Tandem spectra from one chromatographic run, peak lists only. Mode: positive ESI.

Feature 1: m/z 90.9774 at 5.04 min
[56.966,999]
[72.938,115]
[79.019,68]
[88.024,110]

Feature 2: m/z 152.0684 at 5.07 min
[56.966,59]
[84.960,119]
[88.953,331]
[92.901,143]
[97.008,999]
[105.004,61]
[106.963,64]
[106.992,115]
[125.003,742]
[128.979,174]
[134.958,52]
[137.984,674]
[146.989,42]
[152.069,175]

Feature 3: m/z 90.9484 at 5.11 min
[56.966,999]
[60.959,50]
[72.938,80]
[79.019,76]
[88.024,106]
[90.948,66]

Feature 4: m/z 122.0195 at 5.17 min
[56.966,124]
[84.960,999]
[97.008,65]
[102.971,265]
[105.004,106]
[122.020,256]

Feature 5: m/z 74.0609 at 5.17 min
[55.055,400]
[55.935,43]
[56.050,275]
[56.943,168]
[56.966,999]
[57.034,273]
[57.046,48]
[58.030,114]
[74.061,762]

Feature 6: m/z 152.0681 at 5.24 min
[56.966,55]
[84.960,62]
[88.953,309]
[92.901,138]
[97.008,999]
[105.004,136]
[106.964,108]
[106.993,95]
[123.014,42]
[125.003,669]
[128.978,182]
[137.984,429]
[152.069,102]

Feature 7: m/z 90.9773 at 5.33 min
[56.966,999]
[60.959,52]
[72.938,105]
[79.018,73]
[88.024,109]

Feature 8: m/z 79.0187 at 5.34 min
[56.966,999]
[67.511,250]
[76.516,442]

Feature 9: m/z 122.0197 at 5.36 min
[56.966,124]
[84.960,999]
[97.008,77]
[102.971,276]
[105.004,107]
[122.019,290]

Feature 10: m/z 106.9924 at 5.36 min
[56.966,65]
[60.959,558]
[68.953,59]
[70.943,42]
[71.930,147]
[79.055,211]
[87.994,51]
[88.953,999]
[88.991,78]
[89.940,49]
[97.008,736]

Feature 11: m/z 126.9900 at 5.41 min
[56.966,160]
[84.960,912]
[97.008,328]
[99.004,999]
[100.025,101]
[102.971,228]
[105.004,111]
[117.014,45]
[118.035,80]
[120.981,106]
[123.014,61]

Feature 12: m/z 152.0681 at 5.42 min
[56.966,42]
[84.961,112]
[88.953,368]
[92.901,160]
[97.008,999]
[105.004,125]
[106.964,63]
[106.992,117]
[119.973,106]
[124.076,58]
[125.003,646]
[128.979,267]
[137.984,565]
[152.070,62]

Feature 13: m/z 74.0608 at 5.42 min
[55.055,114]
[55.935,61]
[56.050,270]
[56.943,134]
[56.966,999]
[57.034,187]
[57.046,68]
[58.030,49]
[74.061,655]

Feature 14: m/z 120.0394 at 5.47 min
[55.055,69]
[56.966,186]
[84.961,999]
[102.971,238]

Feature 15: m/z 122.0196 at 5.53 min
[56.966,131]
[84.960,999]
[97.008,152]
[102.971,261]
[105.004,139]
[122.020,503]

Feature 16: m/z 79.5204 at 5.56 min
[56.966,999]
[58.505,40]
[67.511,281]
[76.516,448]

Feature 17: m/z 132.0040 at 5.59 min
[56.966,70]
[72.938,999]
[84.960,180]
[86.097,188]
[90.948,679]
[99.004,64]
[102.971,49]
[108.959,257]
[113.964,431]
[122.020,100]

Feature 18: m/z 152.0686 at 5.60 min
[56.966,190]
[84.961,196]
[88.953,242]
[92.901,240]
[92.950,103]
[97.008,979]
[100.025,85]
[105.004,177]
[106.964,51]
[106.993,63]
[118.036,99]
[119.974,89]
[122.020,70]
[123.014,77]
[123.023,57]
[124.975,56]
[125.003,777]
[128.019,227]
[128.978,524]
[130.017,69]
[137.984,999]
[152.069,68]

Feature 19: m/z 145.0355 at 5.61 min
[56.966,52]
[84.961,999]
[102.971,264]
[116.966,45]
[120.981,120]
[122.020,138]
[128.020,63]

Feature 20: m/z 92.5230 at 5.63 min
[56.966,999]
[58.962,117]
[60.959,596]
[64.955,127]
[84.960,549]
[90.020,94]

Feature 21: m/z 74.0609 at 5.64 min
[55.055,186]
[56.050,227]
[56.943,53]
[56.966,999]
[57.034,195]
[58.030,121]
[74.061,703]

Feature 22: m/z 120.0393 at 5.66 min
[56.966,143]
[84.960,999]
[97.008,135]
[102.971,260]

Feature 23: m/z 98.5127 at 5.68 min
[56.966,999]
[57.046,42]
[79.019,240]
[87.005,140]
[88.024,281]
[97.008,286]

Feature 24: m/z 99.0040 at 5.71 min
[56.966,999]
[78.998,49]
[79.019,193]
[87.005,88]
[88.024,358]
[97.008,115]
[97.029,43]
[99.004,99]

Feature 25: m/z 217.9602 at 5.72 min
[73.882,60]
[172.953,376]
[176.982,56]
[181.051,51]
[190.963,422]
[194.944,999]
[195.870,54]
[199.997,220]
[212.955,82]
[217.960,75]

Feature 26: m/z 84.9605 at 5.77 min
[56.966,999]
[71.953,66]
[84.960,448]

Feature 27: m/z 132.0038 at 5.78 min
[72.938,999]
[84.960,74]
[86.097,150]
[90.948,628]
[99.004,75]
[108.959,202]
[113.964,425]
[122.020,116]

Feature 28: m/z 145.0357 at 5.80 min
[56.966,55]
[84.960,999]
[97.008,49]
[102.971,261]
[120.981,119]
[122.019,511]
[128.019,59]

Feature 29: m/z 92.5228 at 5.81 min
[56.966,668]
[58.962,157]
[60.958,999]
[71.030,95]
[80.035,96]
[84.960,466]
[90.020,89]

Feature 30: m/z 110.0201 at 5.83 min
[56.965,603]
[72.937,48]
[77.999,50]
[79.018,375]
[87.004,999]
[88.005,74]
[88.024,519]
[90.948,42]
[96.010,219]
[97.010,110]
[97.029,57]

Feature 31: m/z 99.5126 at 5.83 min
[56.965,999]
[79.018,162]
[87.004,122]
[88.023,319]
[97.029,47]

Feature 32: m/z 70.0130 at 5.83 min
[56.966,999]
[59.522,97]
[67.511,303]

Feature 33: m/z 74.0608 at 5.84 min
[52.289,32]
[55.055,78]
[56.050,430]
[56.966,725]
[57.034,187]
[57.045,81]
[58.030,235]
[59.522,41]
[62.597,38]
[68.527,57]
[69.710,34]
[74.061,999]

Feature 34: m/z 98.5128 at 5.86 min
[56.966,999]
[72.938,59]
[79.019,196]
[87.005,434]
[88.024,319]
[90.948,48]
[96.010,112]
[97.009,60]

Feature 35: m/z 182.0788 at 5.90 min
[56.943,41]
[72.938,127]
[90.948,98]
[113.964,999]
[131.974,877]
[141.959,136]
[159.969,286]

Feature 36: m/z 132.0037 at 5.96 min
[72.938,999]
[84.960,44]
[86.097,134]
[90.948,691]
[97.009,52]
[99.004,53]
[108.959,223]
[113.964,373]
[122.019,100]

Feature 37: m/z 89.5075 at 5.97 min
[56.966,999]
[79.019,89]

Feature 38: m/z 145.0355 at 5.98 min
[56.966,49]
[84.961,999]
[97.008,89]
[102.971,263]
[120.981,109]
[122.020,943]

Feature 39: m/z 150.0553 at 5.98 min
[90.904,43]
[97.008,64]
[99.004,302]
[100.025,51]
[105.004,49]
[118.035,49]
[122.020,999]
[122.061,63]
[128.020,101]
[131.975,47]
[132.004,75]
[146.030,55]
[150.055,755]

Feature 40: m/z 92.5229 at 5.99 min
[56.966,487]
[58.962,153]
[60.959,999]
[71.030,201]
[80.035,88]
[81.015,42]
[84.960,342]
[90.020,120]

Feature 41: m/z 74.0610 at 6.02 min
[54.940,46]
[55.055,101]
[56.050,475]
[56.966,425]
[57.034,290]
[57.046,94]
[58.030,171]
[58.555,46]
[59.522,51]
[68.527,102]
[71.030,44]
[74.061,999]

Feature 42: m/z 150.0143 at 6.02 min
[90.904,47]
[97.008,70]
[99.004,299]
[100.025,44]
[118.035,49]
[122.020,919]
[125.962,69]
[128.020,95]
[131.975,38]
[132.004,86]
[146.030,39]
[150.014,999]

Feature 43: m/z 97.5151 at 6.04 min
[56.966,415]
[72.938,136]
[86.007,85]
[87.005,999]
[90.948,103]
[96.010,317]

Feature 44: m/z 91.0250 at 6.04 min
[56.966,999]
[79.019,55]
[88.024,118]

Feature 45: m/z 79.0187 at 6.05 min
[56.966,999]
[58.505,42]
[67.511,275]
[76.516,426]

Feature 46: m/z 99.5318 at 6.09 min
[56.966,999]
[72.938,60]
[79.019,195]
[87.005,203]
[88.024,295]
[96.010,101]
[97.010,56]
[97.029,46]

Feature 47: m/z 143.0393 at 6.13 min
[56.966,43]
[84.960,999]
[102.971,239]
[120.024,65]
[120.981,105]

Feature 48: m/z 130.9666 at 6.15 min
[72.938,279]
[87.005,120]
[90.948,193]
[97.010,61]
[103.055,999]
[104.058,47]
[108.959,63]
[113.964,138]

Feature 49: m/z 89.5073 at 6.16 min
[56.966,999]
[79.019,99]

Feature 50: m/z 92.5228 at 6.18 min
[56.966,313]
[58.962,134]
[60.959,999]
[71.030,93]
[81.015,101]
[84.960,230]
[90.020,75]

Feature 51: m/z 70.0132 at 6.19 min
[56.966,999]
[59.522,80]
[67.511,287]

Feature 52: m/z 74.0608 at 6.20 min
[51.854,34]
[55.055,39]
[55.599,35]
[56.050,448]
[56.966,154]
[57.034,150]
[57.046,58]
[57.867,38]
[58.030,134]
[59.522,59]
[62.463,33]
[68.527,75]
[71.030,44]
[74.061,999]

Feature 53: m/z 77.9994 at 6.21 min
[56.966,999]
[58.505,46]
[67.511,347]

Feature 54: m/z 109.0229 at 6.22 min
[86.007,84]
[87.005,999]
[96.010,238]

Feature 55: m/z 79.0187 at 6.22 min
[56.966,999]
[58.505,40]
[67.511,289]
[76.516,434]

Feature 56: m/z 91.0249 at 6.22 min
[56.966,999]
[79.019,58]
[88.024,96]

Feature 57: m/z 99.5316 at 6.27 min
[56.966,999]
[72.938,54]
[79.019,171]
[87.005,260]
[88.024,296]
[96.010,86]
[97.010,51]

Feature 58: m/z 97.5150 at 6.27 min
[56.966,338]
[72.938,143]
[86.007,67]
[87.005,999]
[90.948,89]
[96.010,309]

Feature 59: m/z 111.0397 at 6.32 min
[56.965,631]
[77.013,77]
[79.018,361]
[86.018,70]
[87.004,999]
[88.005,85]
[88.024,633]
[96.010,316]
[97.010,164]
[97.029,96]
[98.007,61]

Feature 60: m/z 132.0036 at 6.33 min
[56.966,61]
[72.938,999]
[77.013,82]
[86.019,55]
[86.097,128]
[88.005,169]
[88.024,78]
[89.002,82]
[90.948,659]
[97.010,323]
[98.008,149]
[99.004,55]
[108.959,250]
[113.964,386]
[122.019,87]

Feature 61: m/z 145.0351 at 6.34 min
[84.960,612]
[97.008,95]
[100.112,59]
[102.971,140]
[120.981,62]
[122.019,999]

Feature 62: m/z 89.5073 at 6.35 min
[56.966,999]
[79.018,87]

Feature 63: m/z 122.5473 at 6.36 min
[56.966,746]
[70.013,90]
[79.019,934]
[88.024,999]
[97.029,67]

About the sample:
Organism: Equus caballus
Sample: health: equine metabolic syndrome; material: blood plasma; method: dd-MS2 acquisition
Dataset: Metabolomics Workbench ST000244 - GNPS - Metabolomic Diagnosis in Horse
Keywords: Metabolomics Workbench, ST000244, comparison
Repository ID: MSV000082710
